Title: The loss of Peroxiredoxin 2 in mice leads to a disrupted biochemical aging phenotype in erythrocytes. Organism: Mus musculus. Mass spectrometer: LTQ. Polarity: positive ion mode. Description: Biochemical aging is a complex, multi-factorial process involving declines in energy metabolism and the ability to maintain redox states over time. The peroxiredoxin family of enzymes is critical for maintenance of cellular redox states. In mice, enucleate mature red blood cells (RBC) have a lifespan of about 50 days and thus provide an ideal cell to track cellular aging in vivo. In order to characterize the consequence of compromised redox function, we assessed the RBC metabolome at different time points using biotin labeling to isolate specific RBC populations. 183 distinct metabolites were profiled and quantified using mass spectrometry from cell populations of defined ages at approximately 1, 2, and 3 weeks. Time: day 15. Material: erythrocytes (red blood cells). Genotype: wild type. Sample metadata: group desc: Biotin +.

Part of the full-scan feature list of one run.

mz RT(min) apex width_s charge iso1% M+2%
827.7 5.71 4.7e4 2 - - -
622.4 5.71 4.6e4 2 1 59 -
351.4 5.71 3.8e4 3 - - -
814.4 5.71 3.8e4 6 - - -
750.6 5.71 3.2e4 2 - - -
908.3 5.71 2.4e4 4 - - -
327.3 5.71 2.4e4 8 - - -
647.5 5.71 2.3e4 4 - - -
879.7 5.71 2.3e4 7 - - -
514.3 5.71 1.8e4 7 - - -
630.4 5.71 1.7e4 8 - - -
366.5 5.71 1.4e4 3 - - -
802.5 5.71 6.0e4 3 - - -
482.3 5.71 5.5e4 7 - - -
346.2 5.71 5.3e4 2 - - -
729.5 5.71 5.2e4 4 1 53 -
761.6 5.71 3.7e4 3 - - -
863.7 5.71 3.4e4 8 - - -
664.4 5.71 3.2e4 4 - - -
884.7 5.71 2.9e4 4 - - -
870.6 5.71 2.8e4 5 - - -
644.4 5.71 2.8e4 5 - - -
511.8 5.71 2.8e4 4 - - -
357.3 5.71 2.7e4 8 - - -
901.6 5.71 2.7e4 6 - - -
896.6 5.71 2.4e4 5 - - -
849.5 5.71 2.4e4 8 - - -
519.4 5.71 2.3e4 8 - - -
580.3 5.71 2.3e4 5 - - -
658.5 5.71 2.2e4 4 - - -
422.4 5.71 2.0e4 2 - - -
779.3 5.71 1.6e4 4 - - -
373.1 5.71 1.4e4 4 - - -
468.2 5.71 1.2e4 2 - - -
408.2 5.72 7.1e4 2 - - -
409.2 5.72 4.9e4 9 - - -
672.5 5.72 4.2e4 4 - - -
671.6 5.72 3.8e4 4 - - -
702.5 5.72 3.4e4 5 - - -
641.6 5.72 3.0e4 4 - - -
667.5 5.72 2.6e4 4 - - -
481.4 5.72 2.5e4 8 - - -
875.5 5.72 2.3e4 5 - - -
882.8 5.72 2.2e4 4 - - -
587.6 5.72 2.2e4 5 - - -
894.5 5.72 2.1e4 5 - - -
633.5 5.72 2.1e4 4 - - -
656.4 5.72 1.9e4 3 - - -
611.4 5.72 1.6e4 2 - - -
569.4 5.72 1.5e4 2 - - -
460.3 5.72 1.5e4 4 - - -
379.4 5.72 4.8e4 2 - - -
690.4 5.72 3.7e4 3 1 70 -
727.6 5.72 3.6e4 4 - - -
701.6 5.72 2.7e4 6 - - -
643.5 5.72 2.1e4 5 - - -
648.5 5.72 1.9e4 6 - - -
883.4 5.72 1.7e4 6 - - -
504.3 5.72 1.6e4 5 - - -
616.4 5.72 1.5e4 3 - - -
844.5 5.73 6.1e4 6 1 52 -
341.5 5.73 4.0e4 3 - - -
842.5 5.73 3.7e4 5 - - -
848.5 5.73 3.4e4 7 - - -
709.6 5.73 3.1e4 5 - - -
310.4 5.73 3.0e4 2 - - -
670.4 5.73 2.8e4 2 - - -
336.5 5.73 2.8e4 9 - - -
778.3 5.73 2.7e4 6 - - -
424.4 5.73 2.4e4 3 - - -
880.6 5.73 2.0e4 7 - - -
905.6 5.73 2.0e4 4 - - -
464.5 5.73 2.0e4 4 - - -
914.4 5.73 1.9e4 5 - - -
405.4 5.73 1.9e4 5 - - -
915.7 5.73 1.8e4 6 - - -
687.5 5.73 1.6e4 3 - - -
127.2 5.73 1.1e4 3 - - -
563.4 5.74 6.9e4 2 1 40 -
823.5 5.74 6.7e4 6 - - -
589.6 5.74 4.4e4 2 - - -
172.3 5.74 3.6e4 13 - - -
421.3 5.74 3.4e4 4 - - -
540.3 5.74 3.0e4 2 - - -
531.6 5.74 2.9e4 1 - - -
584.3 5.74 2.3e4 2 - - -
444.3 5.74 2.1e4 5 - - -
674.5 5.74 1.9e4 4 - - -
940.3 5.74 1.8e4 4 - - -
712.5 5.74 1.7e4 4 - - -
590.2 5.74 1.6e4 8 - - -
632.0 5.74 1.6e4 5 - - -
919.8 5.74 1.5e4 2 - - -
190.1 5.74 1.3e4 12 - - -
252.2 5.74 8.5e3 6 - - -
398.3 5.74 4.9e4 3 - - -
718.4 5.74 3.8e4 3 1 61 -
829.8 5.74 3.7e4 5 - - -
496.3 5.74 3.5e4 5 - - -
688.5 5.74 3.2e4 2 1 60 -
303.3 5.74 2.9e4 4 - - -
859.5 5.74 2.5e4 5 - - -
888.4 5.74 2.2e4 5 - - -
681.3 5.74 2.1e4 3 - - -
684.5 5.74 1.6e4 4 - - -
935.9 5.74 1.6e4 3 - - -
287.1 5.74 1.4e4 6 - - -
247.2 5.74 1.4e4 12 - - -
231.1 5.74 1.3e4 4 - - -
368.3 5.75 5.2e4 3 - - -
452.3 5.75 3.9e4 3 - - -
686.5 5.75 3.4e4 5 - - -
503.4 5.75 3.0e4 6 - - -
696.4 5.75 2.5e4 5 - - -
694.3 5.75 2.4e4 4 1 59 -
577.4 5.75 1.7e4 4 - - -
529.2 5.75 1.6e4 7 - - -
289.2 5.75 1.5e4 2 - - -
665.5 5.75 1.5e4 4 - - -
248.0 5.75 1.5e4 4 - - -
567.6 5.75 1.4e4 6 - - -
683.8 5.75 1.1e4 10 - - -
613.6 5.75 1.1e4 3 - - -
826.5 5.76 3.9e4 8 - - -
800.6 5.76 3.8e4 6 - - -
872.4 5.76 3.7e4 7 1 56 -
278.2 5.76 2.7e4 8 - - -
916.1 5.76 2.7e4 2 - - -
716.9 5.76 2.3e4 3 - - -
738.3 5.76 2.0e4 3 - - -
565.6 5.76 2.0e4 4 - - -
340.4 5.76 1.5e4 11 - - -
637.4 5.76 1.3e4 2 - - -
448.3 5.76 1.2e4 9 - - -
708.1 5.76 1.1e4 3 - - -
748.5 5.76 9.0e3 3 - - -
842.0 5.76 5.2e4 3 - - -
343.3 5.76 4.4e4 4 - - -
385.4 5.76 4.1e4 11 - - -
409.4 5.76 3.2e4 11 - - -
365.4 5.76 2.8e4 4 - - -
228.2 5.76 2.4e4 2 - - -
704.1 5.76 2.3e4 2 - - -
358.2 5.76 2.3e4 8 - - -
175.1 5.76 2.2e4 15 - - -
366.3 5.76 2.0e4 5 - - -
244.2 5.76 1.8e4 5 - - -
160.4 5.76 1.8e4 3 - - -
464.1 5.76 1.8e4 10 - - -
270.3 5.76 1.7e4 12 - - -
447.3 5.76 1.6e4 2 - - -
242.2 5.76 1.4e4 19 - - -
556.2 5.76 1.4e4 4 - - -
445.4 5.77 5.1e4 2 1 34 -
453.5 5.77 3.2e4 3 - - -
364.2 5.77 3.2e4 2 - - -
434.2 5.77 2.7e4 5 - - -
572.2 5.77 2.1e4 5 - - -
502.7 5.77 1.7e4 4 - - -
904.6 5.77 1.6e4 3 - - -
235.1 5.77 1.5e4 4 - - -
131.2 5.77 1.4e4 7 - - -
260.1 5.77 1.1e4 2 - - -
148.3 5.77 1.1e4 3 - - -
678.4 5.78 7.0e4 2 1 60 -
344.2 5.78 5.1e4 5 - - -
386.2 5.78 4.1e4 5 - - -
320.2 5.78 3.5e4 2 - - -
606.5 5.78 2.8e4 3 - - -
345.1 5.78 2.4e4 9 - - -
738.2 5.78 1.5e4 2 - - -
294.2 5.78 1.3e4 4 - - -
488.2 5.78 1.3e4 4 - - -
482.1 5.78 6.3e4 2 - - -
841.7 5.78 5.6e4 5 - - -
852.4 5.78 2.6e4 7 - - -
449.3 5.78 2.3e4 12 - - -
730.1 5.78 1.0e4 2 - - -
869.7 5.79 3.7e4 3 - - -
103.2 5.79 2.4e4 17 - - -
600.3 5.79 1.6e4 4 - - -
286.2 5.79 1.6e4 5 - - -
524.0 5.79 1.4e4 2 - - -
608.5 5.79 1.4e4 7 - - -
648.4 5.79 1.4e4 4 - - -
881.0 5.79 1.3e4 3 - - -
116.2 5.79 1.1e4 2 - - -
467.3 5.80 4.8e4 2 1 45 -
186.1 5.80 2.6e4 11 - - -
645.1 5.80 1.7e4 5 - - -
607.3 5.80 1.7e4 5 - - -
317.2 5.80 1.5e4 9 - - -
158.3 5.80 1.4e4 11 - - -
506.3 5.80 1.2e4 5 - - -
432.4 5.81 2.4e4 9 - - -
225.2 5.81 2.4e4 4 - - -
208.2 5.81 2.3e4 10 - - -
298.3 5.81 2.1e4 8 - - -
428.1 5.81 1.9e4 6 - - -
847.9 5.81 1.8e4 3 - - -
